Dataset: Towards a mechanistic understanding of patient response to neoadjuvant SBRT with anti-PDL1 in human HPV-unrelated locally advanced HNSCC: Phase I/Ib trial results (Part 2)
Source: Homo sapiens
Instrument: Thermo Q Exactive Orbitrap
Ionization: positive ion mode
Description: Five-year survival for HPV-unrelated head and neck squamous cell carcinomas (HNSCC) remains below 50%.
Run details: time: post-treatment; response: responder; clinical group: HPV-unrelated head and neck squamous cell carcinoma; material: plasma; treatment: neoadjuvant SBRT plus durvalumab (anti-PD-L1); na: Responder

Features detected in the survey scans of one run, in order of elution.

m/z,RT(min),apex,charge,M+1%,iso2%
725.556,3.76,3.1e4,1,48,-
804.551,3.76,2.9e4,-,-,-
832.582,3.76,2.8e4,-,-,-
284.331,3.76,2.2e4,-,-,-
830.566,3.76,2.2e4,-,-,-
764.522,3.76,1.1e4,-,-,-
504.305,3.76,9.6e3,-,-,-
750.542,3.76,9.5e3,-,-,-
192.062,3.78,7.6e4,-,-,-
204.020,3.79,2.2e5,-,-,-
219.032,3.79,6.7e4,-,-,-
106.952,3.79,6.0e4,-,-,-
117.027,3.79,1.4e5,-,-,-
208.039,3.80,3.1e5,-,-,-
808.584,3.80,2.8e5,-,-,-
95.003,3.80,2.6e5,-,-,-
94.545,3.80,2.5e5,-,-,-
137.037,3.80,2.4e5,-,-,-
104.008,3.80,2.3e5,-,-,-
331.675,3.80,2.2e5,-,-,-
73.532,3.80,1.7e5,-,-,-
122.964,3.80,1.7e5,-,-,-
115.517,3.80,1.6e5,-,-,-
186.000,3.80,1.6e5,-,-,-
104.955,3.80,1.5e5,-,-,-
82.537,3.80,3.4e5,-,-,-
225.972,3.80,3.4e5,-,-,-
297.146,3.80,3.3e5,-,-,-
810.600,3.80,3.0e5,1,38,-
182.962,3.80,2.9e5,-,-,-
116.517,3.80,2.8e5,-,-,-
701.558,3.80,2.8e5,-,-,-
185.988,3.80,2.7e5,-,-,-
317.660,3.80,2.4e5,-,-,-
196.993,3.80,2.4e5,-,-,-
401.763,3.80,2.1e5,-,-,-
288.640,3.80,2.1e5,-,-,-
104.030,3.80,2.0e5,-,-,-
94.547,3.80,2.0e5,-,-,-
103.011,3.80,2.0e5,-,-,-
379.244,3.80,1.9e5,-,-,-
482.323,3.80,1.9e5,-,-,-
341.923,3.80,1.9e5,-,-,-
151.005,3.80,1.9e5,-,-,-
129.524,3.80,1.8e5,-,-,-
150.988,3.80,1.8e5,-,-,-
298.144,3.80,1.7e5,-,-,-
408.247,3.80,1.7e5,-,-,-
343.285,3.80,1.7e5,-,-,-
546.354,3.80,1.7e5,-,-,-
806.569,3.80,1.6e5,-,-,-
184.073,3.80,1.6e5,-,-,-
142.967,3.80,1.6e5,-,-,-
134.032,3.80,1.5e5,-,-,-
240.099,3.80,1.4e5,-,-,-
343.924,3.80,1.4e5,-,-,-
419.755,3.80,1.3e5,-,-,-
380.255,3.80,1.3e5,-,-,-
408.257,3.80,1.3e5,-,-,-
378.242,3.80,1.2e5,-,-,-
731.605,3.80,9.6e4,-,-,-
131.021,3.81,2.9e5,-,-,-
131.023,3.81,1.9e5,-,-,-
161.995,3.81,1.7e5,-,-,-
125.963,3.81,1.7e5,-,-,-
478.328,3.81,1.4e5,-,-,-
189.489,3.81,1.3e5,-,-,-
123.532,3.81,1.2e5,-,-,-
130.958,3.81,1.0e5,-,-,-
221.994,3.82,2.4e5,-,-,-
214.014,3.82,1.7e5,-,-,-
315.929,3.82,1.5e5,-,-,-
367.991,3.82,1.3e5,-,-,-
339.907,3.82,1.3e5,-,-,-
310.162,3.82,3.5e5,2,38,-
401.263,3.82,3.1e5,1,38,-
167.986,3.82,3.1e5,-,-,-
407.249,3.82,3.1e5,2,70,-
420.763,3.82,2.9e5,-,-,-
354.931,3.82,2.6e5,-,-,-
302.019,3.82,2.6e5,-,-,-
297.645,3.82,2.4e5,-,-,-
121.958,3.82,2.4e5,-,-,-
289.131,3.82,2.4e5,-,-,-
527.003,3.82,2.4e5,-,-,-
152.047,3.82,2.2e5,-,-,-
180.044,3.82,2.1e5,-,-,-
311.162,3.82,2.0e5,-,-,-
326.880,3.82,1.8e5,-,-,-
289.631,3.82,1.7e5,-,-,-
96.515,3.82,1.7e5,-,-,-
224.992,3.82,1.7e5,-,-,-
123.955,3.82,1.6e5,-,-,-
230.005,3.82,1.6e5,-,-,-
204.011,3.82,1.6e5,-,-,-
108.523,3.82,1.5e5,-,-,-
117.024,3.82,1.4e5,-,-,-
108.961,3.82,1.3e5,-,-,-
146.989,3.82,1.3e5,-,-,-
138.541,3.82,1.2e5,-,-,-
183.948,3.82,1.0e5,-,-,-
134.530,3.83,2.9e5,-,-,-
159.989,3.83,2.4e5,-,-,-
311.661,3.83,2.2e5,-,-,-
489.958,3.83,2.1e5,-,-,-
121.023,3.83,1.8e5,-,-,-
179.991,3.83,1.5e5,-,-,-
176.991,3.83,1.2e5,-,-,-
166.999,3.83,2.1e5,-,-,-
528.006,3.83,1.5e5,-,-,-
92.006,3.83,1.4e5,-,-,-
184.018,3.84,2.6e5,-,-,-
418.747,3.84,2.1e5,-,-,-
95.060,3.84,1.7e5,-,-,-
519.957,3.84,1.5e5,-,-,-
344.922,3.84,1.4e5,-,-,-
313.854,3.84,1.4e5,-,-,-
151.996,3.84,1.4e5,-,-,-
219.499,3.84,1.1e5,-,-,-
239.117,3.84,9.0e4,-,-,-
69.993,3.84,3.4e5,-,-,-
100.956,3.84,3.4e5,-,-,-
323.884,3.84,2.1e5,-,-,-
187.981,3.84,1.7e5,-,-,-
488.961,3.84,1.3e5,-,-,-
105.963,3.84,1.2e5,-,-,-
210.127,3.84,1.1e5,-,-,-
92.503,3.85,2.6e5,-,-,-
526.007,3.85,1.7e5,-,-,-
103.955,3.85,1.4e5,-,-,-
79.042,3.85,1.1e5,-,-,-
148.986,3.85,9.1e4,-,-,-
202.010,3.85,1.5e5,-,-,-
92.006,3.85,1.3e5,-,-,-
118.028,3.86,3.3e5,-,-,-
142.991,3.86,3.2e5,-,-,-
334.911,3.86,2.4e5,-,-,-
159.986,3.86,2.3e5,-,-,-
70.991,3.86,1.8e5,-,-,-
153.948,3.86,1.7e5,-,-,-
324.882,3.86,1.6e5,-,-,-
194.096,3.86,1.5e5,-,-,-
193.999,3.86,1.5e5,-,-,-
184.010,3.86,1.4e5,-,-,-
134.928,3.86,1.3e5,-,-,-
193.006,3.86,1.0e5,-,-,-
484.964,3.86,7.6e4,-,-,-
79.498,3.86,2.9e5,-,-,-
133.930,3.86,1.7e5,-,-,-
153.139,3.86,1.3e5,-,-,-
325.881,3.87,1.3e5,-,-,-
208.020,3.87,2.7e5,-,-,-
305.017,3.87,1.3e5,-,-,-
81.045,3.88,2.9e5,-,-,-
79.498,3.88,2.9e5,-,-,-
217.984,3.88,2.5e5,-,-,-
177.087,3.88,1.2e5,-,-,-
202.509,3.89,1.1e5,-,-,-
114.519,3.89,2.5e5,-,-,-
129.536,3.89,2.4e5,-,-,-
96.961,3.89,2.3e5,-,-,-
326.937,3.89,1.5e5,-,-,-
151.005,3.89,1.0e5,-,-,-
243.002,3.90,3.1e5,-,-,-
325.937,3.90,2.2e5,-,-,-
442.971,3.90,2.1e5,-,-,-
244.000,3.90,1.9e5,-,-,-
125.964,3.90,1.7e5,-,-,-
175.511,3.90,1.3e5,-,-,-
244.997,3.90,1.3e5,-,-,-
367.991,3.90,1.2e5,-,-,-
137.964,3.90,1.2e5,-,-,-
102.066,3.90,1.1e5,-,-,-
86.096,3.90,1.1e5,-,-,-
88.112,3.90,1.1e5,-,-,-
108.525,3.90,8.7e4,-,-,-
283.910,3.91,3.4e5,-,-,-
241.001,3.91,3.1e5,-,-,-
286.906,3.91,1.9e5,-,-,-
187.984,3.91,1.3e5,-,-,-
312.854,3.91,1.3e5,-,-,-
254.915,3.91,1.1e5,-,-,-
343.852,3.91,7.3e4,-,-,-
154.967,3.91,2.6e5,-,-,-
203.971,3.91,2.3e5,-,-,-
311.856,3.91,2.1e5,-,-,-
336.909,3.91,1.5e5,-,-,-
169.006,3.91,1.5e5,-,-,-
198.007,3.91,1.3e5,-,-,-
203.994,3.91,9.8e4,-,-,-
329.030,3.91,9.7e4,-,-,-
342.853,3.91,8.2e4,-,-,-
241.883,3.92,2.3e5,-,-,-
197.037,3.92,2.3e5,-,-,-
145.035,3.92,1.9e5,-,-,-
190.967,3.92,1.4e5,-,-,-
173.953,3.92,8.5e4,-,-,-
110.116,3.92,6.8e4,-,-,-
341.854,3.92,6.6e4,-,-,-
280.915,3.93,2.7e5,-,-,-
178.026,3.93,1.1e5,-,-,-
89.002,3.93,8.2e4,-,-,-
270.886,3.93,6.2e4,-,-,-
487.962,3.93,1.4e5,-,-,-
112.956,3.93,1.2e5,-,-,-
311.969,3.93,1.1e5,-,-,-
161.995,3.93,1.1e5,-,-,-
109.989,3.93,1.0e5,-,-,-
330.876,3.94,6.1e4,-,-,-
90.005,3.94,2.6e5,-,-,-
70.492,3.95,1.9e5,-,-,-
275.938,3.95,1.0e5,-,-,-
170.981,3.95,8.6e4,-,-,-
290.886,3.96,2.9e5,-,-,-
151.950,3.96,2.1e5,-,-,-
223.014,3.96,1.7e5,-,-,-
517.958,3.96,1.3e5,-,-,-
113.020,3.96,9.2e4,-,-,-
340.905,3.96,8.9e4,-,-,-
77.001,3.96,7.9e4,-,-,-
142.980,3.96,5.8e4,-,-,-
112.516,3.96,1.9e5,-,-,-
87.004,3.96,1.5e5,-,-,-
243.497,3.96,7.5e4,-,-,-
133.927,3.97,2.7e5,-,-,-
332.911,3.97,1.5e5,-,-,-
285.893,3.97,1.1e5,-,-,-
125.956,3.97,8.8e4,-,-,-
119.025,3.97,3.2e5,-,-,-
175.492,3.97,2.8e5,-,-,-
310.855,3.97,2.6e5,-,-,-
142.962,3.97,2.2e5,-,-,-
129.536,3.97,2.2e5,-,-,-
98.016,3.97,1.9e5,-,-,-
287.980,3.97,1.7e5,-,-,-
105.520,3.97,1.7e5,-,-,-
277.859,3.97,1.4e5,-,-,-
317.889,3.97,1.2e5,-,-,-
482.984,3.97,1.2e5,-,-,-
67.996,3.97,1.1e5,-,-,-
189.489,3.97,9.9e4,-,-,-
168.995,3.97,9.0e4,-,-,-
212.991,3.97,7.7e4,-,-,-
130.035,3.97,7.1e4,-,-,-
339.908,3.97,6.9e4,-,-,-
339.855,3.97,6.8e4,-,-,-
147.970,3.98,2.5e5,-,-,-
184.946,3.98,1.5e5,-,-,-
89.002,3.98,1.2e5,-,-,-
165.994,3.98,1.1e5,-,-,-
129.954,3.98,8.4e4,-,-,-
139.963,3.98,3.4e5,-,-,-
99.010,3.98,3.3e5,-,-,-
125.972,3.98,2.7e5,-,-,-
326.920,3.98,2.6e5,-,-,-
126.955,3.98,2.5e5,-,-,-
197.001,3.98,2.4e5,-,-,-
119.523,3.98,2.3e5,-,-,-
322.883,3.98,2.1e5,-,-,-
100.932,3.98,1.2e5,-,-,-
89.011,3.98,1.0e5,-,-,-
246.861,3.98,7.7e4,-,-,-
85.067,3.98,7.1e4,-,-,-
189.980,3.98,7.1e4,-,-,-
115.979,3.98,6.9e4,-,-,-
355.011,3.98,6.6e4,-,-,-
166.004,3.99,2.9e5,-,-,-
313.928,3.99,1.8e5,-,-,-
311.970,3.99,1.7e5,-,-,-
127.972,3.99,1.4e5,-,-,-
484.964,3.99,9.5e4,-,-,-
125.956,3.99,8.7e4,-,-,-
176.958,3.99,8.0e4,-,-,-
173.953,3.99,6.9e4,-,-,-
115.527,3.99,6.9e4,-,-,-
139.998,4.00,3.1e5,-,-,-
96.972,4.00,1.3e5,-,-,-
312.854,4.00,1.2e5,-,-,-
114.961,4.00,8.3e4,-,-,-
378.041,4.00,7.9e4,-,-,-
193.989,4.00,2.1e5,-,-,-
145.985,4.00,1.9e5,-,-,-
316.891,4.00,1.4e5,-,-,-
179.506,4.00,1.1e5,-,-,-
146.989,4.00,1.0e5,-,-,-
105.016,4.00,8.6e4,-,-,-
147.984,4.00,7.9e4,-,-,-
135.992,4.01,3.4e5,-,-,-
161.494,4.01,3.0e5,-,-,-
129.959,4.01,2.5e5,-,-,-
327.918,4.01,1.9e5,-,-,-
247.943,4.01,1.7e5,-,-,-
212.011,4.01,1.5e5,-,-,-
242.022,4.01,1.5e5,-,-,-
289.889,4.01,1.4e5,-,-,-
107.517,4.01,1.3e5,-,-,-
235.973,4.01,1.3e5,-,-,-
99.514,4.01,1.0e5,-,-,-
113.007,4.01,9.6e4,-,-,-
180.044,4.01,9.2e4,-,-,-
109.969,4.01,9.1e4,-,-,-
187.007,4.01,9.0e4,-,-,-
208.020,4.01,8.7e4,-,-,-
197.013,4.01,8.1e4,-,-,-
200.032,4.01,7.3e4,-,-,-
117.529,4.01,7.3e4,-,-,-
338.907,4.01,7.0e4,-,-,-
224.996,4.01,5.8e4,-,-,-
119.957,4.01,1.1e5,-,-,-
188.512,4.02,1.5e5,-,-,-
166.476,4.02,9.2e4,-,-,-
151.980,4.02,8.9e4,-,-,-
136.022,4.02,7.5e4,-,-,-
95.973,4.02,7.3e4,-,-,-
98.016,4.02,1.2e5,-,-,-
490.997,4.02,9.0e4,-,-,-
140.962,4.03,1.9e5,-,-,-
167.982,4.03,1.4e5,-,-,-
123.532,4.03,1.0e5,-,-,-
228.986,4.03,8.8e4,-,-,-
129.951,4.03,8.4e4,-,-,-
122.964,4.03,7.5e4,-,-,-
67.996,4.03,7.5e4,-,-,-
204.967,4.03,5.3e4,-,-,-
294.862,4.04,3.4e5,-,-,-
127.967,4.04,3.2e5,-,-,-
299.912,4.04,2.8e5,-,-,-
201.991,4.04,1.6e5,-,-,-
276.896,4.04,1.5e5,-,-,-
170.985,4.04,1.0e5,-,-,-
297.861,4.04,9.6e4,-,-,-
124.977,4.04,7.0e4,-,-,-
234.956,4.04,2.0e5,-,-,-
169.002,4.04,1.7e5,-,-,-
217.954,4.04,1.0e5,-,-,-
184.961,4.04,1.0e5,-,-,-
285.893,4.04,8.4e4,-,-,-
193.006,4.04,7.6e4,-,-,-
92.006,4.04,6.9e4,-,-,-
78.999,4.04,4.8e4,-,-,-
125.964,4.05,2.1e5,-,-,-
251.928,4.05,9.2e4,-,-,-
113.021,4.05,6.3e4,-,-,-
112.987,4.05,5.1e4,-,-,-
181.996,4.06,1.1e5,-,-,-
138.980,4.06,1.0e5,-,-,-
280.932,4.06,6.5e4,-,-,-
315.929,4.06,6.7e4,-,-,-
159.962,4.06,6.3e4,-,-,-
191.996,4.06,6.2e4,-,-,-
72.937,4.07,2.7e5,-,-,-
168.484,4.07,1.7e5,-,-,-
137.964,4.07,7.1e4,-,-,-
227.015,4.07,6.3e4,-,-,-
244.997,4.07,6.1e4,-,-,-
302.921,4.07,5.5e4,-,-,-
204.024,4.07,1.6e5,-,-,-
164.995,4.07,1.2e5,-,-,-
191.956,4.07,8.5e4,-,-,-
140.011,4.07,5.5e4,-,-,-
138.480,4.08,2.4e5,-,-,-
295.896,4.08,1.5e5,-,-,-
185.115,4.08,1.4e5,-,-,-
163.998,4.08,1.2e5,-,-,-
167.991,4.08,1.1e5,-,-,-
159.965,4.08,9.2e4,-,-,-
296.860,4.08,9.0e4,-,-,-
241.998,4.08,7.1e4,-,-,-
105.963,4.08,6.1e4,-,-,-
94.547,4.08,5.8e4,-,-,-
198.007,4.08,5.2e4,-,-,-
200.991,4.09,1.7e5,-,-,-
267.901,4.09,1.4e5,-,-,-
189.997,4.09,1.3e5,-,-,-
172.990,4.09,1.0e5,-,-,-
277.965,4.09,7.9e4,-,-,-
258.886,4.09,6.3e4,-,-,-
238.462,4.09,6.3e4,-,-,-
114.518,4.09,5.3e4,-,-,-
83.930,4.09,4.7e4,-,-,-
224.076,4.09,3.0e5,-,-,-
250.075,4.09,5.0e4,-,-,-
191.993,4.10,9.0e4,-,-,-
228.986,4.10,7.1e4,-,-,-
178.009,4.10,6.2e4,-,-,-
164.001,4.10,6.0e4,-,-,-
117.028,4.11,1.7e5,-,-,-
205.008,4.11,3.8e4,-,-,-
243.038,4.11,5.1e4,-,-,-
354.285,4.11,4.7e4,-,-,-
115.075,4.11,4.3e4,-,-,-
307.889,4.12,1.4e5,-,-,-
205.045,4.12,1.3e5,-,-,-
217.998,4.12,9.2e4,-,-,-
230.982,4.12,6.9e4,-,-,-
149.966,4.12,6.9e4,-,-,-
214.003,4.12,1.4e5,-,-,-
301.140,4.12,4.5e4,-,-,-
84.057,4.13,3.1e5,-,-,-
161.003,4.13,1.4e5,-,-,-
